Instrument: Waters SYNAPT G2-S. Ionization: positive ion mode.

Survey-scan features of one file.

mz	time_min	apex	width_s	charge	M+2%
307.190	7.03	2.1e3	70	-	-
435.236	7.03	2.0e3	54	-	-
375.214	7.03	1.9e3	37	-	-
417.224	7.03	1.8e3	41	-	-
309.205	7.03	1.8e3	54	-	-
122.028	7.03	1.7e3	54	-	-
289.179	7.03	1.5e3	44	-	-
407.239	7.03	1.3e3	42	-	-
378.231	7.03	1.1e3	37	-	-
449.253	7.09	3.3e3	32	-	-
263.201	7.09	2.9e3	17	-	-
465.210	7.09	2.5e3	25	-	-
251.164	7.09	1.7e3	74	-	-
463.267	7.09	1.7e3	49	-	-
303.194	7.09	1.7e3	33	-	-
347.222	7.09	1.5e3	29	-	-
365.231	7.09	9.7e2	17	-	-
413.266	7.17	2.9e3	70	1	-
439.229	7.17	1.1e3	29	-	-
289.216	7.17	6.8e2	25	-	-
360.274	7.23	2.2e3	16	-	-
377.230	7.23	2.1e3	41	-	-
140.068	7.23	1.6e3	45	-	-
217.196	7.23	1.4e3	32	-	-
493.240	7.23	1.2e3	29	-	-
481.241	7.23	1.2e3	25	-	-
243.211	7.23	8.9e2	37	-	-
366.263	7.29	2.9e3	12	-	-
445.255	7.29	2.1e3	15	-	-
301.076	7.29	2.1e3	20	-	-
421.256	7.29	2.0e3	53	1	-
297.168	7.29	1.9e3	33	-	-
563.283	7.29	1.6e3	34	-	-
351.214	7.29	1.6e3	82	-	-
381.225	7.29	1.5e3	29	-	-
523.288	7.29	1.3e3	29	-	-
249.147	7.29	9.6e2	25	-	-
392.213	7.29	9.0e2	29	-	-
491.260	7.29	8.3e2	24	-	-
455.263	7.37	3.4e3	17	-	-
337.235	7.37	3.0e3	29	-	-
535.248	7.37	2.8e3	58	-	-
419.240	7.37	2.7e3	46	-	-
635.375	7.37	1.7e3	25	-	-
271.188	7.43	2.4e3	12	-	-
462.250	7.43	2.2e3	20	-	-
383.331	7.43	1.3e3	23	-	-
345.204	7.43	7.8e2	20	-	-
477.243	7.43	5.4e2	32	-	-
531.254	7.51	1.9e3	20	-	-
410.290	7.51	1.6e3	28	-	-
457.278	7.51	1.5e3	23	-	-
511.228	7.51	1.1e3	23	-	-
464.282	7.51	7.8e2	23	-	-
505.276	7.51	7.6e2	23	-	-
405.224	7.57	2.0e3	16	-	-
365.230	7.57	5.7e2	15	-	-
507.289	7.57	3.6e2	28	-	-
178.123	7.57	2.7e2	23	-	-
449.250	7.65	2.7e3	15	-	-
287.200	7.65	2.5e3	20	-	-
493.276	7.65	2.3e3	15	-	-
439.267	7.65	1.5e3	49	-	-
537.303	7.65	1.2e3	20	-	-
447.271	7.65	9.4e2	40	-	-
230.249	7.65	7.8e2	12	-	-
361.233	7.65	4.7e2	25	-	-
116.972	7.65	4.6e2	61	-	-
497.270	7.71	1.8e3	16	-	-
140.995	7.71	7.3e2	41	-	-
265.177	7.71	4.0e2	43	-	-
423.276	7.71	3.3e2	16	-	-
517.312	7.71	2.9e2	16	-	-
297.217	7.76	3.3e3	20	-	-
345.207	7.76	5.0e2	20	-	-
350.254	7.84	2.1e3	25	1	-
101.965	7.84	4.1e2	89	-	-
527.275	7.84	3.1e2	20	-	-
104.955	7.84	2.6e2	72	-	-
535.241	7.84	2.1e2	44	-	-
259.168	7.90	2.4e3	16	-	-
449.285	7.90	1.3e3	16	-	-
496.265	7.90	4.6e2	36	-	-
239.091	7.90	4.1e2	44	-	-
125.988	7.90	2.6e2	20	-	-
104.072	7.90	1.7e2	28	-	-
143.981	7.98	4.7e2	104	-	-
142.988	7.98	4.0e2	72	-	-
261.130	7.98	3.4e2	40	-	-
138.980	7.98	2.8e2	76	-	-
108.068	7.98	2.8e2	68	-	-
337.235	8.04	2.5e3	20	-	-
102.955	8.04	6.1e2	109	-	-
186.186	8.04	4.9e2	16	-	-
280.098	8.04	4.2e2	35	-	-
283.225	8.04	1.7e2	36	-	-
307.187	8.11	2.0e3	20	-	-
101.958	8.11	4.2e2	28	-	-
193.132	8.11	3.1e2	52	-	-
158.096	8.11	1.8e2	35	-	-
115.965	8.17	2.6e3	112	-	-
117.960	8.17	1.1e3	109	-	-
100.511	8.17	7.3e2	96	-	-
165.991	8.17	7.0e2	88	-	-
143.959	8.17	5.5e2	129	-	-
351.215	8.17	4.2e2	33	-	-
137.965	8.17	3.8e2	72	-	-
299.182	8.17	3.4e2	23	-	-
401.141	8.17	2.9e2	28	-	-
318.123	8.17	1.6e2	28	-	-
375.213	8.23	3.0e3	15	-	-
255.210	8.23	2.4e3	16	-	-
367.246	8.23	8.9e2	31	-	-
385.177	8.23	8.6e2	31	-	-
215.890	8.23	4.5e2	72	-	-
311.125	8.23	2.3e2	28	-	-
161.133	8.31	1.1e3	20	-	-
405.177	8.31	4.2e2	28	-	-
401.153	8.31	3.2e2	23	-	-
395.244	8.31	2.6e2	24	-	-
221.117	8.31	2.1e2	36	-	-
301.162	8.31	2.1e2	31	-	-
271.188	8.37	2.6e3	31	-	-
145.955	8.37	4.1e2	35	-	-
245.881	8.37	2.7e2	36	-	-
100.957	8.44	3.2e3	117	-	-
402.357	8.44	1.2e3	13	-	-
436.346	8.44	7.7e2	21	-	-
243.885	8.44	6.4e2	92	-	-
242.848	8.44	2.5e2	24	-	-
135.972	8.44	2.1e2	40	-	-
347.218	8.44	1.8e2	23	-	-
428.374	8.50	7.2e2	23	-	-
174.090	8.50	5.3e2	76	-	-
132.057	8.50	4.3e2	44	-	-
321.205	8.50	3.5e2	56	-	-
229.155	8.50	2.0e2	21	-	-
124.965	8.58	1.9e3	96	-	-
326.378	8.58	1.4e3	28	-	-
263.198	8.58	1.0e3	15	-	-
195.088	8.58	2.7e2	52	-	-
282.279	8.64	1.7e3	23	-	-
235.205	8.64	3.9e2	76	-	-
333.151	8.64	3.4e2	20	-	-
335.219	8.70	1.3e3	15	-	-
414.267	8.70	4.4e2	40	-	-
383.309	8.70	3.5e2	20	-	-
149.024	8.77	3.2e3	16	-	-
395.240	8.77	2.4e3	13	-	-
608.371	8.77	1.5e3	21	-	-
317.208	8.77	1.2e3	23	-	-
269.209	8.77	1.1e3	20	-	-
126.961	8.77	8.8e2	104	-	-
517.334	8.77	6.6e2	25	-	-
561.360	8.77	6.6e2	25	-	-
441.224	8.77	3.0e2	41	-	-
285.202	8.77	2.5e2	28	-	-
727.432	8.83	3.4e3	16	-	-
527.292	8.83	2.7e3	13	-	-
277.214	8.83	1.4e3	21	-	-
219.174	8.83	4.1e2	28	-	-
279.193	8.83	3.7e2	28	-	-
595.356	8.91	3.1e3	23	-	-
683.404	8.91	1.2e3	12	-	-
669.376	8.91	7.2e2	20	-	-
713.413	8.91	4.8e2	28	-	-
182.961	8.91	3.5e2	71	-	-
141.068	8.91	2.7e2	48	-	-
449.201	8.91	2.5e2	28	-	-
303.104	8.91	2.0e2	44	-	-
519.329	8.97	2.8e2	28	-	-
177.114	8.97	1.9e2	43	-	-
441.263	9.05	2.2e3	15	-	-
133.975	9.05	3.7e2	96	-	-
229.068	9.05	3.6e2	68	-	-
313.214	9.11	1.5e3	28	-	-
291.230	9.11	1.4e3	17	-	-
707.492	9.11	3.9e2	17	-	-
366.240	9.17	2.6e3	12	1	-
550.430	9.17	2.4e3	20	-	-
363.251	9.17	1.5e3	15	-	-
391.223	9.17	1.3e3	12	-	-
379.224	9.17	5.8e2	12	-	-
311.127	9.25	3.5e3	20	-	-
309.203	9.25	3.2e3	25	-	-
368.424	9.25	1.5e3	17	-	-
152.071	9.25	1.1e3	65	-	-
315.230	9.25	5.7e2	20	-	-
349.235	9.25	5.3e2	37	-	-
343.131	9.30	1.6e3	28	-	-
305.245	9.30	1.1e3	21	-	-
327.101	9.30	1.0e3	17	-	-
220.114	9.30	4.7e2	45	-	-
165.071	9.30	3.2e2	24	-	-
107.061	9.30	2.7e2	56	-	-
561.395	9.38	2.1e3	35	-	-
579.349	9.38	1.9e3	20	-	-
443.334	9.38	1.8e3	28	-	-
535.323	9.38	1.7e3	13	-	-
487.359	9.38	1.4e3	24	-	-
359.105	9.38	7.5e2	33	-	-
230.141	9.38	6.1e2	52	-	-
239.089	9.38	5.4e2	96	-	-
453.281	9.38	5.2e2	24	-	-
139.098	9.38	4.4e2	78	-	-
242.847	9.38	4.2e2	65	-	-
121.040	9.38	3.8e2	116	-	-
547.362	9.38	2.9e2	28	-	-
491.297	9.44	2.7e3	12	-	-
399.307	9.44	2.1e3	25	1	-
622.470	9.44	8.8e2	20	-	-
449.194	9.44	8.4e2	20	-	-
156.042	9.44	7.9e2	81	-	-
362.303	9.44	7.4e2	20	-	-
152.022	9.44	6.4e2	72	-	-
663.459	9.44	5.1e2	37	-	-
283.263	9.44	5.1e2	32	-	-
489.193	9.44	5.1e2	100	-	-
365.106	9.44	4.8e2	28	-	-
164.930	9.44	4.4e2	40	-	-
377.266	9.44	4.1e2	28	-	-
401.141	9.44	3.9e2	105	-	-
362.151	9.44	3.8e2	240	-	-
192.113	9.44	3.3e2	45	-	-
329.208	9.44	3.2e2	28	-	-
393.297	9.44	2.9e2	40	-	-
400.220	9.44	2.8e2	28	-	-
195.124	9.44	2.6e2	52	-	-
350.085	9.52	2.0e3	45	-	-
372.066	9.52	1.6e3	57	1	-
445.167	9.52	1.5e3	20	-	-
351.251	9.52	1.5e3	20	-	-
319.261	9.52	8.8e2	28	-	-
224.029	9.52	6.3e2	137	-	-
136.049	9.52	5.9e2	97	-	-
467.292	9.52	5.7e2	20	-	-
382.317	9.52	4.4e2	37	-	-
284.815	9.52	4.3e2	60	-	-
285.204	9.52	4.1e2	229	-	-
577.245	9.52	3.8e2	137	-	-
110.061	9.52	3.8e2	61	-	-
621.274	9.52	3.7e2	76	-	-
391.282	9.52	3.4e2	20	-	-
709.320	9.52	3.2e2	57	-	-
373.233	9.58	2.6e3	12	-	-
371.255	9.58	2.6e3	17	-	-
427.244	9.58	1.9e3	17	-	-
171.100	9.58	1.5e3	244	-	-
236.167	9.58	7.8e2	76	-	-
664.518	9.58	5.6e2	20	-	-
174.053	9.58	3.8e2	20	-	-
291.964	9.58	3.0e2	32	-	-
187.092	9.58	2.7e2	45	-	-
353.209	9.64	3.0e3	28	-	-
166.084	9.64	1.9e3	84	-	-
184.889	9.64	1.9e3	68	-	-
114.067	9.64	1.8e3	108	-	-
388.039	9.64	1.5e3	53	1	-
185.116	9.64	1.3e3	32	-	-
160.097	9.64	6.3e2	45	-	-
132.078	9.64	6.3e2	85	-	-
136.022	9.64	6.2e2	56	-	-
241.179	9.64	5.7e2	40	-	-
181.072	9.64	4.8e2	177	-	-
284.822	9.64	4.7e2	25	-	-
114.092	9.64	4.6e2	76	-	-
398.239	9.64	4.2e2	93	-	-
533.339	9.64	3.7e2	40	-	-
152.082	9.64	3.3e2	61	-	-
493.226	9.64	3.1e2	77	-	-
221.163	9.64	2.9e2	120	-	-
180.113	9.64	2.7e2	20	-	-
270.279	9.72	3.0e3	13	-	-
199.180	9.72	1.5e3	81	-	-
261.109	9.72	1.3e3	109	-	-
369.260	9.72	1.2e3	17	-	-
229.119	9.72	7.3e2	53	-	-
216.923	9.72	6.8e2	89	-	-
220.112	9.72	5.8e2	65	-	-
216.128	9.72	5.5e2	101	-	-
515.355	9.72	5.0e2	20	-	-
174.083	9.72	4.5e2	183	-	-
399.248	9.72	3.7e2	68	-	-
193.133	9.72	3.6e2	216	-	-
343.173	9.72	3.5e2	60	-	-
352.100	9.72	3.0e2	53	-	-
301.075	9.78	1.7e3	204	-	-
200.863	9.78	1.7e3	56	-	-
427.303	9.78	1.2e3	16	-	-
194.118	9.78	6.9e2	121	-	-
230.248	9.78	6.0e2	132	-	-
300.788	9.78	5.4e2	37	-	-
141.067	9.78	4.8e2	28	-	-
320.863	9.78	4.7e2	48	-	-
339.251	9.78	4.6e2	40	-	-
120.081	9.78	3.2e2	101	-	-
216.837	9.86	1.1e3	61	-	-
366.059	9.86	7.9e2	48	-	-
145.105	9.86	6.6e2	61	-	-
368.779	9.86	5.9e2	20	-	-
153.066	9.86	5.6e2	61	-	-
252.876	9.86	5.1e2	65	-	-
305.157	9.86	4.6e2	129	-	-
352.899	9.86	4.5e2	52	-	-
533.219	9.86	4.1e2	48	-	-
229.156	9.86	4.1e2	93	-	-
275.991	9.86	3.7e2	52	-	-
154.098	9.86	3.5e2	28	-	-
165.070	9.86	2.9e2	56	-	-
438.859	9.86	2.7e2	25	-	-
166.135	9.86	2.2e2	37	-	-
273.094	9.91	2.1e3	252	-	-
301.162	9.91	8.3e2	113	-	-
368.870	9.91	7.3e2	20	-	-
336.837	9.91	5.8e2	80	-	-
637.245	9.91	4.8e2	84	-	-
327.381	9.91	4.3e2	40	-	-
201.111	9.91	4.1e2	88	-	-
289.071	9.91	3.9e2	28	-	-
240.003	9.91	3.5e2	16	-	-
122.072	9.91	3.0e2	69	-	-
317.121	9.99	2.9e3	244	-	-
413.324	9.99	2.9e3	15	-	-
230.143	9.99	1.0e3	176	-	-
268.850	9.99	7.0e2	61	-	-
285.131	9.99	4.8e2	112	-	-
420.885	9.99	4.1e2	73	-	-
258.821	9.99	3.3e2	52	-	-
164.128	9.99	3.1e2	60	-	-
342.860	9.99	2.6e2	20	-	-
289.122	10.05	1.4e3	32	-	-
182.058	10.05	1.3e3	193	-	-
187.127	10.05	1.2e3	180	-	-
176.119	10.05	1.2e3	25	-	-
315.178	10.05	7.7e2	157	-	-
352.811	10.05	5.1e2	36	-	-
153.103	10.05	5.0e2	93	-	-
427.339	10.05	4.5e2	28	-	-
204.124	10.05	4.2e2	56	-	-
579.262	10.05	2.5e2	25	-	-
171.150	10.11	1.9e3	260	-	-
232.812	10.11	4.4e2	56	-	-
274.170	10.11	4.3e2	33	-	-
150.128	10.11	4.1e2	179	-	-
302.078	10.11	3.4e2	141	-	-
304.300	10.11	3.2e2	99	-	-
277.105	10.11	3.0e2	76	-	-
167.079	10.11	2.8e2	40	-	-
284.295	10.19	1.2e3	20	-	-
207.110	10.19	7.5e2	132	-	-
187.095	10.19	5.8e2	113	-	-
245.137	10.19	4.5e2	119	-	-
162.113	10.19	3.9e2	56	-	-
113.071	10.19	2.2e2	40	-	-
383.314	10.24	6.7e2	28	-	-
350.265	10.24	4.5e2	31	-	-
734.809	10.24	4.0e2	28	-	-
414.215	10.24	3.2e2	28	-	-
391.157	10.24	2.9e2	48	-	-
468.804	10.24	2.6e2	32	-	-
257.136	10.32	1.1e3	244	-	-
245.100	10.32	9.4e2	252	-	-
449.200	10.32	5.7e2	53	-	-
247.167	10.32	5.6e2	48	-	-
333.151	10.32	4.4e2	140	-	-
178.134	10.32	4.3e2	216	-	-
373.220	10.32	3.8e2	36	-	-
153.113	10.32	3.6e2	115	-	-
406.177	10.32	2.7e2	28	-	-
215.126	10.38	2.9e3	244	-	-
361.147	10.38	1.7e3	252	-	-
229.068	10.38	7.3e2	124	-	-
303.105	10.38	5.8e2	112	-	-
194.127	10.38	3.9e2	31	-	-
504.845	10.38	3.9e2	28	-	-
168.114	10.38	3.7e2	137	-	-
195.124	10.38	3.6e2	80	-	-
705.129	10.38	2.4e2	33	-	-
349.183	10.38	2.1e2	28	-	-
339.285	10.46	1.7e3	28	-	-
377.121	10.46	1.1e3	219	-	-
201.073	10.46	9.9e2	124	-	-
421.146	10.46	7.6e2	61	-	-
259.115	10.46	4.9e2	104	-	-
137.071	10.46	4.1e2	100	-	-
190.134	10.46	4.0e2	63	-	-
284.823	10.46	3.6e2	20	-	-
258.279	10.46	3.5e2	156	-	-
280.096	10.46	3.1e2	104	-	-
498.901	10.46	3.1e2	60	-	-
588.806	10.46	2.6e2	84	-	-
218.140	10.46	2.0e2	49	-	-
136.113	10.52	6.7e2	156	-	-
147.092	10.52	4.1e2	137	-	-
104.071	10.52	3.7e2	104	-	-
831.686	10.52	3.5e2	41	-	-
352.896	10.52	3.2e2	67	-	-
262.114	10.52	2.8e2	31	-	-
283.226	10.52	2.6e2	20	-	-
400.821	10.52	2.1e2	41	-	-
